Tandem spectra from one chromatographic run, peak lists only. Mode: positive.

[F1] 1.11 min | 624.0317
622.027: 100 / 540.008: 12 / 477.991: 10 / 558.016: 10 / 393.970: 9 / 475.995: 7 / 413.974: 6 / 331.952: 5 / 624.035: 4 / 291.941: 4 / 349.959: 4 / 351.960: 4 / 457.983: 3 / 373.960: 3 / 311.946: 3 / 559.015: 3 / 245.939: 3 / 287.944: 3

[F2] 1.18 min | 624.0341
622.029: 100 / 540.003: 11 / 393.970: 6 / 455.990: 5 / 331.955: 5 / 413.975: 5 / 477.992: 5 / 558.013: 4 / 624.028: 3 / 496.004: 3 / 289.938: 3 / 415.973: 2 / 457.985: 2 / 291.942: 2 / 541.005: 2 / 494.012: 2 / 267.939: 2 / 475.992: 2

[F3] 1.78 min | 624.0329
622.029: 100 / 540.004: 13 / 477.988: 10 / 475.992: 8 / 455.987: 7 / 331.952: 6 / 351.961: 6 / 558.014: 5 / 415.975: 5 / 393.972: 5 / 624.033: 5 / 289.942: 4 / 269.935: 4 / 416.956: 4 / 413.977: 4 / 247.933: 4 / 246.921: 3 / 391.976: 3

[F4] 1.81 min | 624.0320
622.029: 100 / 540.004: 16 / 475.990: 13 / 393.971: 10 / 558.017: 8 / 477.985: 7 / 455.986: 7 / 415.971: 5 / 289.943: 4 / 351.960: 4 / 624.030: 4 / 373.970: 4 / 413.975: 4 / 541.006: 4 / 269.936: 4 / 125.992: 3 / 291.937: 3 / 329.954: 3

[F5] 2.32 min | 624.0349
622.029: 100 / 540.003: 16 / 477.988: 7 / 393.971: 7 / 475.995: 6 / 558.014: 5 / 331.954: 5 / 413.980: 5 / 415.972: 5 / 391.975: 3 / 287.946: 3 / 351.961: 3 / 541.003: 2 / 622.141: 2 / 291.936: 2 / 289.942: 2 / 168.003: 2 / 349.959: 2

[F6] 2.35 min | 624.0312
622.029: 100 / 540.006: 17 / 393.970: 8 / 475.992: 7 / 558.014: 7 / 624.025: 6 / 477.990: 6 / 455.990: 6 / 415.972: 4 / 391.969: 4 / 351.961: 4 / 289.946: 4 / 292.917: 3 / 311.950: 3 / 247.928: 3 / 331.951: 3 / 353.954: 3 / 395.964: 3

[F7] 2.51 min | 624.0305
622.028: 100 / 540.003: 15 / 477.982: 12 / 393.971: 6 / 558.010: 6 / 415.970: 4 / 331.954: 4 / 413.977: 4 / 291.940: 4 / 540.096: 3 / 624.026: 3 / 269.934: 3 / 475.989: 3 / 520.001: 3 / 351.956: 3 / 287.955: 2 / 352.948: 2 / 227.987: 2

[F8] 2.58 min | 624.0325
622.029: 100 / 540.005: 15 / 331.953: 8 / 477.989: 8 / 393.970: 7 / 558.016: 7 / 475.992: 6 / 455.988: 6 / 413.977: 4 / 415.974: 4 / 395.966: 4 / 351.959: 4 / 269.939: 4 / 289.942: 4 / 391.972: 4 / 309.951: 3 / 457.985: 3 / 434.961: 3

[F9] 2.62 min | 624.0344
622.029: 100 / 540.002: 13 / 558.013: 12 / 477.988: 7 / 475.995: 5 / 393.970: 5 / 413.984: 5 / 289.946: 4 / 274.930: 4 / 455.984: 4 / 624.028: 3 / 373.967: 3 / 291.937: 3 / 331.952: 3 / 353.949: 3 / 309.953: 3 / 351.961: 3 / 391.977: 3

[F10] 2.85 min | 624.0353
622.029: 100 / 540.005: 14 / 477.989: 8 / 393.968: 7 / 455.986: 6 / 413.976: 5 / 331.957: 4 / 415.976: 4 / 558.010: 4 / 622.103: 3 / 475.994: 3 / 287.949: 3 / 290.928: 2 / 289.943: 2 / 541.011: 2 / 622.117: 2 / 269.933: 2 / 621.422: 2

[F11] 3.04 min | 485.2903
413.286: 100 / 466.317: 92 / 412.283: 75 / 448.302: 48 / 431.297: 42 / 467.318: 41 / 449.313: 37 / 430.293: 33 / 319.242: 33 / 337.253: 31 / 211.148: 30 / 199.150: 30 / 227.140: 28 / 470.287: 28 / 243.172: 23 / 241.195: 22 / 238.167: 21 / 320.236: 18

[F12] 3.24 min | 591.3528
142.086: 100 / 114.092: 69 / 227.177: 31 / 143.091: 18 / 134.096: 17 / 115.093: 9 / 228.178: 8 / 365.189: 7 / 413.262: 6 / 478.271: 5

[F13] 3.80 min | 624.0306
622.029: 100 / 540.003: 11 / 477.985: 4 / 541.006: 3 / 624.028: 2 / 475.996: 2 / 414.963: 2 / 621.935: 2 / 558.019: 2 / 478.977: 2 / 393.972: 2 / 455.989: 1 / 227.986: 1 / 124.012: 1 / 329.960: 1 / 621.321: 1 / 287.951: 1

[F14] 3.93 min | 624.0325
622.030: 100 / 540.004: 12 / 393.973: 6 / 477.990: 6 / 415.978: 5 / 558.018: 5 / 413.972: 4 / 624.030: 4 / 622.123: 3 / 455.986: 3 / 416.956: 3 / 291.934: 3 / 475.986: 3 / 185.945: 3 / 290.001: 3 / 457.978: 2 / 352.941: 2 / 287.948: 2

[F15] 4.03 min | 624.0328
622.029: 100 / 540.007: 14 / 393.976: 7 / 558.013: 6 / 411.979: 4 / 455.986: 4 / 475.992: 4 / 245.939: 4 / 331.955: 4 / 413.977: 3 / 289.943: 3 / 349.968: 3 / 624.034: 3 / 457.987: 3 / 229.922: 3 / 147.014: 2 / 333.945: 2 / 352.946: 2

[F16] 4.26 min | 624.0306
622.029: 100 / 540.004: 21 / 475.996: 7 / 624.038: 5 / 477.997: 5 / 393.967: 5 / 558.017: 5 / 413.976: 5 / 351.958: 4 / 329.959: 4 / 309.952: 4 / 289.943: 3 / 415.970: 3 / 246.987: 3 / 331.951: 3 / 411.979: 3 / 267.938: 3 / 435.985: 3

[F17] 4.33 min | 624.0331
622.029: 100 / 540.005: 15 / 455.986: 9 / 475.994: 8 / 415.971: 6 / 477.989: 6 / 558.017: 6 / 393.973: 6 / 413.977: 5 / 331.956: 5 / 333.949: 4 / 182.972: 4 / 624.031: 4 / 349.957: 3 / 541.004: 3 / 291.937: 3 / 287.946: 3 / 307.946: 3

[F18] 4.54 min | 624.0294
622.029: 100 / 540.008: 12 / 477.989: 9 / 289.940: 8 / 413.977: 6 / 558.015: 6 / 475.994: 6 / 393.972: 6 / 186.963: 5 / 373.967: 5 / 267.944: 4 / 245.934: 4 / 290.926: 4 / 351.961: 4 / 496.000: 4 / 415.970: 4 / 292.915: 3 / 168.004: 3

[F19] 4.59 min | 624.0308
622.029: 100 / 540.007: 16 / 477.989: 11 / 475.996: 7 / 558.016: 7 / 393.977: 7 / 413.979: 6 / 247.933: 5 / 624.027: 4 / 289.940: 4 / 329.956: 4 / 331.949: 4 / 274.930: 4 / 541.008: 4 / 269.934: 3 / 290.925: 3 / 354.938: 3 / 604.430: 3

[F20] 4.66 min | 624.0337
622.028: 100 / 540.004: 16 / 624.031: 5 / 622.135: 5 / 477.984: 4 / 558.009: 4 / 289.944: 3 / 455.980: 2 / 393.974: 2 / 415.985: 2 / 541.012: 2 / 476.000: 2 / 351.961: 2 / 413.972: 2 / 157.119: 2 / 605.444: 2

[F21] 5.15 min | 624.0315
622.028: 100 / 540.004: 13 / 393.976: 8 / 413.975: 7 / 558.017: 5 / 477.988: 5 / 455.990: 5 / 415.972: 4 / 290.929: 4 / 353.950: 4 / 250.915: 4 / 331.954: 3 / 624.038: 3 / 245.934: 3 / 289.944: 3 / 352.027: 3 / 493.999: 2 / 269.936: 2

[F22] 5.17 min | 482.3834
482.384: 100 / 121.098: 5 / 107.084: 4 / 162.109: 4 / 471.287: 4 / 173.099: 4 / 163.148: 3 / 218.137: 3 / 135.117: 3 / 236.148: 2

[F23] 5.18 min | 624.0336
622.028: 100 / 540.006: 10 / 351.958: 6 / 393.973: 6 / 457.983: 6 / 477.988: 5 / 289.944: 4 / 475.996: 4 / 558.022: 4 / 331.955: 3 / 413.975: 3 / 456.986: 3 / 245.930: 3 / 415.974: 3 / 455.984: 3 / 539.431: 3 / 349.871: 3 / 333.951: 3

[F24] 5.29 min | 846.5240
846.524: 100 / 842.573: 15 / 234.191: 10 / 843.566: 9

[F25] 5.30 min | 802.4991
802.499: 100 / 800.547: 7 / 799.535: 6

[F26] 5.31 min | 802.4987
802.500: 100 / 798.549: 6 / 278.217: 6 / 799.543: 4

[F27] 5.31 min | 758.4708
758.474: 100 / 754.519: 5 / 331.177: 3 / 755.526: 3

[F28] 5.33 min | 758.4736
758.472: 100 / 754.517: 6 / 755.520: 3 / 199.091: 3 / 121.071: 2 / 200.095: 2 / 147.081: 2

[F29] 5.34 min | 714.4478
714.446: 100 / 710.499: 6 / 712.481: 4 / 303.140: 4

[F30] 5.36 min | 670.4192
670.419: 100 / 142.057: 4 / 155.068: 3 / 667.469: 2 / 329.043: 2

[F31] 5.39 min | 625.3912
625.392: 100 / 622.028: 34 / 623.035: 9 / 540.010: 4 / 311.949: 4 / 235.195: 3 / 307.952: 3 / 455.992: 3 / 558.013: 3 / 605.418: 3 / 269.934: 3 / 292.925: 3 / 393.963: 3 / 475.990: 2 / 351.958: 2 / 336.951: 2 / 290.927: 2 / 244.921: 2

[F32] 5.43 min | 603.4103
603.409: 100 / 233.190: 36 / 177.112: 32 / 133.084: 32 / 277.216: 32 / 321.242: 20 / 491.285: 20 / 165.091: 17 / 147.080: 16 / 121.066: 15 / 265.163: 13 / 319.231: 11 / 149.096: 11 / 175.096: 10 / 222.139: 10 / 492.288: 10 / 219.122: 9 / 582.447: 9

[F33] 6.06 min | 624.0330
622.028: 100 / 540.003: 12 / 393.968: 7 / 477.990: 6 / 624.026: 5 / 475.997: 5 / 413.975: 4 / 455.983: 4 / 558.006: 4 / 274.932: 3 / 287.949: 3 / 332.943: 3 / 247.932: 3 / 457.975: 3 / 456.032: 3 / 289.947: 3 / 352.946: 2 / 621.445: 2

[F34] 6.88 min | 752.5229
751.515: 100 / 752.518: 32

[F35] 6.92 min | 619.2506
540.008: 100 / 415.976: 52 / 475.994: 52 / 477.990: 48 / 455.991: 47 / 619.254: 44 / 105.068: 40 / 331.955: 38 / 393.977: 38 / 395.957: 36 / 175.128: 36 / 457.983: 36 / 373.968: 34 / 413.977: 33 / 287.942: 33 / 558.014: 31 / 311.953: 31 / 604.430: 27

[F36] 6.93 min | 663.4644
663.465: 100 / 184.073: 9 / 161.119: 8 / 375.235: 5 / 291.225: 3 / 535.338: 3 / 660.494: 3 / 399.239: 3

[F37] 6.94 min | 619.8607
540.010: 100 / 619.856: 72 / 477.988: 67 / 393.972: 66 / 541.008: 61 / 521.337: 60 / 558.018: 60 / 263.250: 53 / 289.948: 52 / 174.124: 46 / 455.983: 45 / 366.207: 43

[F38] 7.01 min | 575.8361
133.082: 100 / 105.071: 89

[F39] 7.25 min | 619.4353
540.008: 100 / 477.991: 90 / 475.988: 48 / 619.437: 48 / 117.092: 43 / 455.987: 43 / 558.010: 35 / 415.967: 34 / 393.969: 34 / 413.973: 29 / 274.938: 27 / 496.008: 26 / 246.922: 25 / 309.949: 25 / 411.979: 25 / 191.969: 22 / 289.945: 22 / 125.991: 22

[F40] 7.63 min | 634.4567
634.457: 100 / 390.243: 19 / 219.159: 15

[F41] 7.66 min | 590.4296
590.433: 100 / 161.117: 25 / 126.021: 23 / 491.205: 19

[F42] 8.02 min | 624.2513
622.028: 100 / 536.240: 20 / 624.252: 19 / 413.972: 12 / 491.202: 12 / 475.992: 10 / 492.212: 10 / 477.987: 10 / 540.003: 10 / 564.232: 7 / 537.248: 7 / 351.956: 6 / 415.972: 6 / 289.945: 6 / 563.232: 6 / 393.972: 6 / 233.008: 5 / 478.234: 5

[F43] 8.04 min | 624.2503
622.027: 100 / 536.241: 21 / 540.009: 13 / 624.256: 11 / 558.014: 10 / 475.996: 10 / 491.207: 10 / 415.972: 9 / 447.295: 7 / 478.232: 7 / 563.375: 7 / 349.956: 6 / 447.212: 6 / 477.988: 6 / 434.229: 6 / 117.090: 6 / 486.358: 6 / 233.170: 5

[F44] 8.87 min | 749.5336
749.540: 100 / 219.159: 20 / 491.320: 15 / 161.115: 15 / 147.101: 13 / 184.074: 13 / 277.199: 12 / 607.401: 12 / 695.456: 11 / 175.132: 11 / 103.076: 11 / 665.451: 11 / 563.373: 10 / 666.460: 10 / 397.270: 10 / 302.201: 9 / 447.294: 9 / 324.221: 9

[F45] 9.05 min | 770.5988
770.597: 100 / 175.133: 21 / 233.176: 14 / 184.073: 13 / 491.317: 13 / 291.217: 13 / 109.101: 13 / 563.365: 13 / 147.103: 11 / 173.118: 10 / 231.159: 10 / 117.090: 10 / 133.086: 9 / 679.457: 9 / 186.128: 9 / 447.295: 9 / 302.208: 9 / 737.504: 9

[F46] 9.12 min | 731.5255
731.526: 100 / 117.090: 30 / 161.118: 18 / 637.409: 18 / 695.453: 16 / 549.359: 15 / 219.161: 14 / 191.126: 13 / 147.101: 13 / 593.380: 13 / 175.133: 13 / 205.143: 13 / 215.138: 12 / 263.185: 12 / 723.481: 12 / 555.367: 12 / 491.318: 11 / 291.213: 11

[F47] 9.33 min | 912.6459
117.090: 100 / 912.644: 83 / 175.133: 78 / 173.117: 71 / 115.075: 62 / 433.274: 59 / 811.529: 53 / 491.319: 52 / 549.361: 51 / 709.469: 51 / 767.516: 45 / 607.402: 44 / 651.428: 43 / 389.250: 41 / 723.483: 41 / 147.101: 40 / 825.553: 39 / 593.390: 38

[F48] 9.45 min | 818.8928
816.900: 100 / 817.236: 72 / 818.891: 60 / 233.174: 49 / 816.567: 47 / 621.419: 47 / 549.367: 35 / 389.250: 32 / 117.091: 29 / 563.374: 28 / 447.289: 27 / 505.334: 26 / 679.463: 26 / 115.076: 25 / 157.104: 24 / 814.917: 23 / 654.607: 23 / 607.400: 22

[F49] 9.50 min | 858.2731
175.132: 100 / 115.075: 79 / 117.092: 76 / 173.118: 45 / 233.176: 40 / 161.117: 39 / 563.376: 31 / 447.291: 30 / 103.075: 29 / 266.178: 29 / 143.105: 28 / 549.357: 26 / 621.418: 25 / 219.159: 25 / 375.232: 25 / 651.427: 25 / 491.317: 24 / 723.485: 24

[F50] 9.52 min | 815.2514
117.091: 100 / 175.134: 87 / 505.335: 80 / 621.416: 60 / 389.252: 60 / 723.486: 52 / 447.291: 50 / 665.448: 48 / 815.248: 47 / 563.374: 44 / 724.485: 40 / 679.461: 40 / 233.176: 39 / 433.278: 38 / 781.527: 37 / 549.361: 37 / 375.234: 33 / 115.076: 32

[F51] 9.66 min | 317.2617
317.262: 100 / 128.143: 16 / 156.138: 14 / 257.197: 5 / 160.114: 4

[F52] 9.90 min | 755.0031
755.001: 100 / 607.402: 36 / 117.092: 35 / 752.280: 28 / 709.473: 28 / 651.427: 26 / 491.317: 25 / 433.278: 25 / 593.386: 24 / 753.263: 23 / 161.118: 22 / 115.076: 21 / 173.118: 20 / 219.160: 20 / 208.138: 20 / 549.360: 20 / 723.486: 19 / 695.457: 18

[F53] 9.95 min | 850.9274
850.928: 100 / 849.273: 49 / 117.092: 41 / 175.134: 37 / 848.938: 33 / 161.118: 28 / 679.460: 27 / 115.077: 27 / 665.445: 25 / 447.296: 25 / 505.337: 25 / 491.322: 25 / 563.379: 24 / 781.531: 24 / 549.359: 23 / 607.405: 23 / 173.117: 23 / 433.279: 23

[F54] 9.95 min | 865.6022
865.605: 100 / 863.947: 56 / 117.092: 34 / 175.134: 32 / 173.117: 29 / 563.376: 28 / 621.419: 28 / 651.429: 27 / 863.614: 25 / 233.176: 24 / 723.486: 22 / 505.335: 21 / 433.281: 20 / 549.364: 20 / 607.405: 20 / 447.293: 18 / 491.318: 16 / 375.235: 14

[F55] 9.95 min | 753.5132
491.322: 100 / 535.343: 88 / 161.117: 87 / 607.402: 84 / 117.091: 83 / 651.432: 79 / 115.076: 76 / 505.338: 74 / 175.134: 73 / 208.137: 69 / 447.292: 61 / 549.364: 59 / 233.173: 58 / 621.416: 57 / 593.390: 57 / 173.117: 54 / 157.121: 53 / 147.102: 52

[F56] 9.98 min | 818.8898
818.891: 100 / 816.904: 58 / 816.567: 48 / 817.240: 42 / 175.133: 29 / 563.377: 23 / 607.405: 22 / 505.336: 21 / 815.576: 21 / 389.251: 19 / 723.486: 19 / 447.293: 18 / 173.119: 15 / 665.443: 14 / 815.251: 14 / 679.459: 14 / 115.076: 13 / 549.361: 13

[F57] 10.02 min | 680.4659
491.317: 100 / 549.364: 73 / 607.403: 66 / 593.387: 55 / 233.175: 54 / 563.378: 52 / 680.469: 50 / 621.416: 49 / 115.075: 48 / 447.294: 45 / 651.430: 44 / 505.335: 44 / 619.398: 43 / 665.441: 42 / 433.276: 41 / 492.322: 41 / 175.134: 40 / 173.120: 38

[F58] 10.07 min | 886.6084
886.599: 100 / 884.613: 84 / 173.117: 73 / 884.949: 61 / 117.091: 58 / 161.117: 47 / 883.619: 47 / 115.076: 42 / 233.174: 39 / 175.133: 39 / 607.404: 35 / 447.291: 33 / 883.291: 32 / 103.076: 30 / 389.249: 29 / 665.442: 28 / 549.361: 28 / 505.337: 28

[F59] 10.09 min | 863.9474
863.954: 100 / 117.091: 100 / 173.118: 97 / 175.133: 84 / 549.360: 79 / 607.400: 78 / 389.247: 76 / 447.293: 63 / 505.333: 62 / 115.074: 60 / 161.118: 60 / 563.379: 58 / 621.419: 53 / 535.346: 50 / 723.489: 50 / 155.108: 48 / 665.447: 46 / 781.528: 46

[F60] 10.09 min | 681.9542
681.957: 100 / 665.441: 65 / 117.091: 45 / 175.133: 41 / 447.292: 36 / 549.360: 35 / 219.159: 35 / 389.250: 35 / 505.334: 34 / 608.406: 34 / 157.121: 34 / 607.401: 33 / 593.388: 33 / 676.465: 29 / 621.417: 29 / 491.318: 28 / 563.381: 28 / 680.218: 28

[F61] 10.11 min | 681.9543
681.955: 100 / 549.360: 38 / 607.400: 34 / 491.317: 33 / 117.091: 32 / 665.445: 28 / 593.386: 27 / 505.333: 26 / 563.375: 26 / 651.429: 23 / 433.277: 22 / 679.460: 21 / 175.133: 20 / 447.293: 19 / 621.414: 19 / 186.125: 19 / 389.252: 18 / 648.419: 17

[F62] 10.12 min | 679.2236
505.335: 100 / 491.318: 87 / 607.406: 81 / 621.418: 71 / 665.446: 69 / 563.375: 68 / 651.426: 65 / 447.293: 62 / 535.346: 61 / 549.363: 61 / 433.276: 52 / 593.386: 52 / 117.091: 48 / 208.135: 46 / 389.253: 46 / 237.160: 43 / 375.237: 43 / 215.141: 41

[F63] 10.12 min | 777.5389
103.075: 100 / 117.091: 86 / 173.116: 77 / 491.320: 76 / 709.469: 73 / 549.359: 69 / 665.444: 65 / 651.432: 60 / 593.388: 59 / 607.401: 55 / 490.309: 54 / 774.292: 52 / 233.176: 52 / 161.118: 51 / 219.160: 50 / 563.373: 48 / 447.288: 47 / 477.305: 46

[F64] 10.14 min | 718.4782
718.480: 100 / 549.361: 41 / 175.133: 36 / 716.736: 33 / 505.333: 32 / 563.378: 28 / 665.448: 28 / 607.404: 28 / 491.316: 28 / 447.297: 28 / 389.250: 28 / 117.093: 28 / 695.453: 27 / 651.430: 27 / 709.469: 27 / 593.386: 26 / 208.137: 26 / 637.418: 24

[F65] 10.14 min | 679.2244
491.320: 100 / 505.335: 86 / 607.400: 79 / 651.431: 78 / 563.377: 73 / 433.280: 72 / 549.359: 70 / 447.293: 61 / 621.416: 59 / 375.240: 54 / 593.389: 53 / 665.445: 50 / 677.450: 46 / 175.132: 45 / 535.346: 44 / 277.203: 44 / 161.117: 43 / 117.091: 42

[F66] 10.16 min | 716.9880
607.402: 100 / 115.076: 80 / 716.987: 74 / 491.318: 74 / 549.355: 72 / 563.379: 71 / 709.471: 70 / 117.091: 67 / 447.289: 66 / 651.426: 62 / 593.388: 61 / 157.126: 53 / 179.120: 52 / 665.445: 46 / 679.458: 43 / 579.371: 43 / 433.275: 42 / 208.136: 42

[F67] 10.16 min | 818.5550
818.553: 100 / 816.902: 48 / 816.565: 37 / 175.133: 25 / 815.578: 24 / 816.796: 21 / 817.041: 20 / 117.092: 18 / 447.292: 16 / 621.419: 15 / 233.175: 15 / 815.922: 13 / 679.454: 13 / 389.251: 12 / 563.377: 12 / 737.501: 12 / 505.336: 11 / 173.117: 11

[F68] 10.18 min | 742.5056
742.505: 100 / 607.402: 77 / 491.316: 59 / 723.486: 51 / 665.444: 49 / 593.387: 46 / 219.159: 46 / 549.362: 44 / 709.469: 43 / 535.343: 43 / 651.426: 42 / 233.172: 41 / 447.290: 40 / 175.132: 39 / 738.253: 39 / 389.249: 37 / 173.117: 37 / 161.117: 37

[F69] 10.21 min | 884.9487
884.949: 100 / 117.091: 48 / 883.294: 37 / 447.292: 31 / 882.962: 31 / 549.357: 29 / 491.318: 28 / 723.485: 27 / 175.133: 26 / 607.400: 25 / 665.442: 25 / 115.075: 24 / 505.334: 24 / 433.277: 22 / 621.418: 21 / 161.117: 21 / 593.391: 19 / 882.259: 19

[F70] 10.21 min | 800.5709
505.333: 100 / 175.133: 96 / 563.375: 92 / 621.419: 80 / 117.090: 75 / 173.117: 68 / 447.294: 60 / 723.483: 59 / 115.076: 57 / 737.508: 54 / 389.250: 49 / 665.442: 45 / 184.074: 45 / 781.528: 44 / 679.458: 43 / 800.574: 43 / 161.118: 38 / 607.403: 36

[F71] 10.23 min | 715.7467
665.445: 100 / 549.361: 88 / 651.430: 80 / 173.117: 76 / 491.319: 74 / 117.091: 73 / 607.404: 73 / 447.291: 71 / 535.346: 69 / 219.159: 68 / 563.372: 67 / 593.387: 67 / 115.077: 64 / 715.746: 61 / 233.174: 56 / 266.180: 55 / 175.133: 55 / 637.416: 50

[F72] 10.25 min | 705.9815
651.428: 100 / 549.359: 89 / 491.317: 88 / 705.980: 85 / 607.401: 69 / 175.134: 69 / 665.441: 64 / 505.330: 59 / 433.275: 56 / 447.290: 55 / 535.345: 53 / 593.384: 51 / 161.117: 50 / 117.091: 49 / 561.363: 49 / 233.174: 48 / 563.375: 44 / 219.158: 41

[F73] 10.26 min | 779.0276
779.030: 100 / 175.134: 76 / 491.319: 70 / 607.401: 59 / 161.117: 58 / 651.423: 52 / 117.091: 49 / 505.334: 49 / 767.514: 45 / 709.469: 44 / 477.300: 44 / 753.497: 43 / 665.442: 42 / 695.459: 42 / 115.076: 42 / 389.249: 40 / 497.332: 38 / 433.278: 38

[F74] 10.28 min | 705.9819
607.403: 100 / 705.982: 96 / 665.445: 90 / 505.335: 84 / 549.361: 80 / 491.321: 74 / 447.291: 71 / 651.428: 68 / 433.277: 65 / 233.175: 63 / 535.345: 61 / 621.416: 60 / 593.384: 59 / 389.251: 57 / 173.119: 52 / 117.092: 44 / 563.376: 44 / 161.118: 43

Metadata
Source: Cyanobacteria
Mass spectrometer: maXis
Study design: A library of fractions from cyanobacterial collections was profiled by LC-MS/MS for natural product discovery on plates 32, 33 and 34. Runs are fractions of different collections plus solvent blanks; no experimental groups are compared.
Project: Cyanobacteria Plate 32 33 34
